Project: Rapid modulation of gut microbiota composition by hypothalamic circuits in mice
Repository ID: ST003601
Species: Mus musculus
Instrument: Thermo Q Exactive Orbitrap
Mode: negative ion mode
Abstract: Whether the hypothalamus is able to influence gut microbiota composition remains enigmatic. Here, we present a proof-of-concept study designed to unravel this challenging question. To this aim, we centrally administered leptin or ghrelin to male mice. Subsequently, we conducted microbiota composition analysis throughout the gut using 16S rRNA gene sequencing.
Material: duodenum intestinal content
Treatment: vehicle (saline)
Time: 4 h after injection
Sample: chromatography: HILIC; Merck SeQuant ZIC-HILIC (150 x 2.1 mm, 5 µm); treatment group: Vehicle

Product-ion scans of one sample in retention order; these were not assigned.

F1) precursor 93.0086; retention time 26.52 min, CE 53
65.0146 100
87.4427 57
93.0102 66

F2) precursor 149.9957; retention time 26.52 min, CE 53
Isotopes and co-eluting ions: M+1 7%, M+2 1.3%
59.0894 44
91.9926 100
105.8903 48
132.1215 50
149.9965 84

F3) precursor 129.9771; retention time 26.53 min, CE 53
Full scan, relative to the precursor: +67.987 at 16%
61.9883 100

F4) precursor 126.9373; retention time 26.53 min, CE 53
82.9467 100
114.8557 11

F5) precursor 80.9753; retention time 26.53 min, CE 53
52.2701 97
55.6437 98
56.8685 93
58.3910 88
60.7578 93
60.8022 97
62.2506 98
63.0991 90
63.6295 95
63.8872 83
64.0393 76
67.8298 93
69.2682 88
69.6770 88
71.0944 85
71.5080 92
73.1487 92
74.1230 90
79.3256 100

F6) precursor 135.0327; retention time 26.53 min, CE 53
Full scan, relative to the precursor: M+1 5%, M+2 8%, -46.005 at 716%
65.0146 47
66.0100 21
75.9846 9
89.0251 32
91.9924 13
92.0262 100
102.0185 15
135.0329 68

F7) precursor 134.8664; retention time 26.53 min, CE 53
56.9624 8
65.0147 34
66.0097 15
78.1132 8
92.0263 76
134.8669 100

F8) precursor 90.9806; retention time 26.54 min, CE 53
60.2502 100

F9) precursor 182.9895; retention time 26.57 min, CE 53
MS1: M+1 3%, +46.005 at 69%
68.9959 100
112.9872 27

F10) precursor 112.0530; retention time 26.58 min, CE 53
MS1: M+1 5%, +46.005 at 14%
50.8474 8
65.1553 9
75.1017 11
77.1254 12
88.1517 11
91.9896 22
112.0532 100

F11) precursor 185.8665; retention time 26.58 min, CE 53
57.9757 11
61.9883 100
139.8744 64
157.8847 42

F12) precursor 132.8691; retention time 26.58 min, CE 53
57.9794 10
68.9959 90
71.0138 19
91.9918 13
112.9871 13
115.0053 35
132.8694 100

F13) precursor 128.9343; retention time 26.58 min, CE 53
60.0847 15
84.9438 100
89.9851 19
91.9918 41

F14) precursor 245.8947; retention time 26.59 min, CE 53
61.9883 100

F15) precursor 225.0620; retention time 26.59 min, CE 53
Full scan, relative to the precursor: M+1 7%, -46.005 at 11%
61.9884 100
69.8358 22
77.7212 25
78.5399 21
87.9261 39
104.9292 56
120.3449 24
142.7008 28

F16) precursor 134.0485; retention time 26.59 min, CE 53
61.9566 15
78.0700 14
91.9919 20
92.0265 25
107.0376 41
134.0490 100

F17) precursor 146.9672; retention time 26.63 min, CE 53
61.9884 100

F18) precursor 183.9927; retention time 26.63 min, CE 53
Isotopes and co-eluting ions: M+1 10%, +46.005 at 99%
57.9756 7
68.9959 100
69.9992 49
91.9906 5
103.0957 4
103.9827 5
112.9870 5
113.9903 24

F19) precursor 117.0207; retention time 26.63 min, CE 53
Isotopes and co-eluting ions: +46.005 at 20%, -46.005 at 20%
67.8946 14
73.0297 100
74.0737 16
99.9270 61
117.0210 21

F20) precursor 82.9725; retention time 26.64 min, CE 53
60.6181 100
62.3511 86

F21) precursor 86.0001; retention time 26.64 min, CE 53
76.2163 15
80.6835 16
83.0720 14
86.0002 100

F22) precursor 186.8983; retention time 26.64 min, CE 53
61.9884 100
68.9861 4
90.0263 5
90.0323 6
91.9918 7
100.0013 5
122.8955 46
186.8986 9

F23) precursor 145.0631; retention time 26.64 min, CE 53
75.4193 68
81.2442 100
124.2196 69

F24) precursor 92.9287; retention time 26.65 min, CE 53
53.5720 83
65.0145 85
76.5347 83
78.4416 81
83.4286 85
84.8155 78
84.9371 87
92.9291 100

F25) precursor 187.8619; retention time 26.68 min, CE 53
61.9884 100
141.8695 66
159.8801 43
187.8622 7

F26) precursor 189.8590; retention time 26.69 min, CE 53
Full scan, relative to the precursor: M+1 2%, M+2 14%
61.9884 100
143.8665 70
161.8771 46
189.8592 7

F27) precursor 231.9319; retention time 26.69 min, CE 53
61.9883 100
76.9967 4
91.9912 8
99.9269 12
168.2188 5

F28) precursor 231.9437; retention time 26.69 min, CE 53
61.9883 100
91.9926 7
97.3428 3
99.9266 11
104.6847 3
125.5917 3
207.3275 4

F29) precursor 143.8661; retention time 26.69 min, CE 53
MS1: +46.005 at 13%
65.9849 100
71.0569 96
97.8594 94
98.0357 100

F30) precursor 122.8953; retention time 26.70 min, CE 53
69.8810 74
91.0239 80
91.9914 100
104.8943 78

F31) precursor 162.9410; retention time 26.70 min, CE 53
61.9884 100
91.9910 13
142.1007 8

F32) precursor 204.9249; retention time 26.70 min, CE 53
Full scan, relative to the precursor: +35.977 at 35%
61.9883 100
70.0282 7
91.9879 8
91.9929 8
111.9577 7

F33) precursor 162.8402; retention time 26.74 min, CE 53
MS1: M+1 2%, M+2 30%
61.9883 22
70.9070 2
75.0186 2
77.0669 2
91.9905 3
123.0513 2
162.8405 100

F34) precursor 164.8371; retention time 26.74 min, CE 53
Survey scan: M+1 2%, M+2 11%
52.0117 5
61.9885 9
91.0546 6
91.9927 7
164.8371 100

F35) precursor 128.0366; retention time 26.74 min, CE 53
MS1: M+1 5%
55.2867 9
62.5417 9
74.5153 9
77.6632 9
81.2474 11
86.7664 10
91.9922 14
107.5629 11
121.0823 10
128.0368 100

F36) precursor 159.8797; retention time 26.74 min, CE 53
50.0012 9
61.9883 74
91.9889 11
141.8693 100
159.8800 94

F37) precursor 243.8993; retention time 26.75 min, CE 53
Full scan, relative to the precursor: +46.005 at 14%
61.9883 100
78.3151 3
89.9265 4
196.7624 3

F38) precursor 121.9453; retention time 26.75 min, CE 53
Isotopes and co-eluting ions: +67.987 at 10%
50.9988 4
57.5261 4
59.6557 4
61.9883 100
91.9925 9

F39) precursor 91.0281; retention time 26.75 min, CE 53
78.3936 89
89.3766 100

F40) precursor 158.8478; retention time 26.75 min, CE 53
54.2110 20
56.3433 19
77.1952 23
91.9915 41
105.2451 23
112.4969 25
158.8484 100

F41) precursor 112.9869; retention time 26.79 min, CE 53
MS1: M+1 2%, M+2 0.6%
68.9959 100
112.9873 3

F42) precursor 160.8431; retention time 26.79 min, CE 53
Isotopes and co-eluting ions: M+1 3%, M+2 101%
51.4323 1
63.5618 1
71.3745 2
71.7540 1
80.1937 2
80.5314 2
91.9920 2
128.0424 2
160.8434 100

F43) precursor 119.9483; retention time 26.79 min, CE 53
61.9883 100

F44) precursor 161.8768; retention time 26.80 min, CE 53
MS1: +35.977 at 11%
66.9804 12
76.0512 13
143.8669 100
161.8770 56

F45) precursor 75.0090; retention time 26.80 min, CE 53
52.6502 9
56.9284 9
59.8066 11
64.3977 11
72.9933 11
75.0092 100

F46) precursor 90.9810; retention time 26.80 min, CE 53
52.0384 74
65.9662 89
68.4369 75
74.2342 78
86.7317 100

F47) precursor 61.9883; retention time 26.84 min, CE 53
61.9884 100

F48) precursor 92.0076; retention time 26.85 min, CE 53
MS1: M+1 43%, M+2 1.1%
51.7694 80
51.8712 94
54.9886 71
60.3710 100
89.6518 93

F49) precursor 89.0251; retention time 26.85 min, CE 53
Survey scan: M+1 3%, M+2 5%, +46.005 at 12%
53.3863 2
66.1245 3
69.1038 3
71.0141 3
72.1629 3
84.7227 3
87.0090 2
89.0251 100

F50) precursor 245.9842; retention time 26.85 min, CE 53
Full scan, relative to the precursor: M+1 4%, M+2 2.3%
61.9883 100

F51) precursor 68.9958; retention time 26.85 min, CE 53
60.2659 100

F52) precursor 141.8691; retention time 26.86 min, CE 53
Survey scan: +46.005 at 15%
69.1108 59
78.6490 68
80.8766 83
141.8698 100

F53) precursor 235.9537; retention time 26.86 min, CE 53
61.9884 100
91.9912 7
186.1670 5
210.8769 6

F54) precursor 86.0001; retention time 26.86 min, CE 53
59.1851 91
63.2437 88
71.8616 100
73.3872 93
81.2688 93

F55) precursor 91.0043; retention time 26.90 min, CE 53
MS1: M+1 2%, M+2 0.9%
52.3061 86
59.7769 100
60.1988 84
61.4160 96

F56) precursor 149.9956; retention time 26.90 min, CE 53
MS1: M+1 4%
66.9646 60
106.0061 84
126.1019 57
149.9961 100

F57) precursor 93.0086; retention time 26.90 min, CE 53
58.6572 37
60.4892 32
65.0148 100
93.0107 82

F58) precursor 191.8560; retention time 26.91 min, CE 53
61.9884 100
82.9607 3
139.9225 4
139.9687 4
145.8638 51
163.8743 40
191.8563 5

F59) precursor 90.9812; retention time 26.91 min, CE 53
50.0557 60
80.4192 100

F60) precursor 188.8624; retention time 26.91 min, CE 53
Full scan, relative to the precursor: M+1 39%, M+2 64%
61.9884 100
91.9932 7
102.1151 8
124.8928 18
142.8697 18
160.8803 13

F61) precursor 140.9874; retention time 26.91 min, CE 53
51.7036 77
53.3775 73
54.0933 64
55.7119 86
61.2334 87
67.4856 74
72.4527 82
82.8535 100
86.2681 95
88.8676 89
88.9836 84
93.6414 89

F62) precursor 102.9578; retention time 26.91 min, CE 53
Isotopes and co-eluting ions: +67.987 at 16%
60.7478 66
61.9885 100
64.1782 51
75.9067 48
91.9898 69

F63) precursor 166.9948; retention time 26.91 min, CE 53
68.9959 100
76.0518 23
89.1030 24
91.9913 33
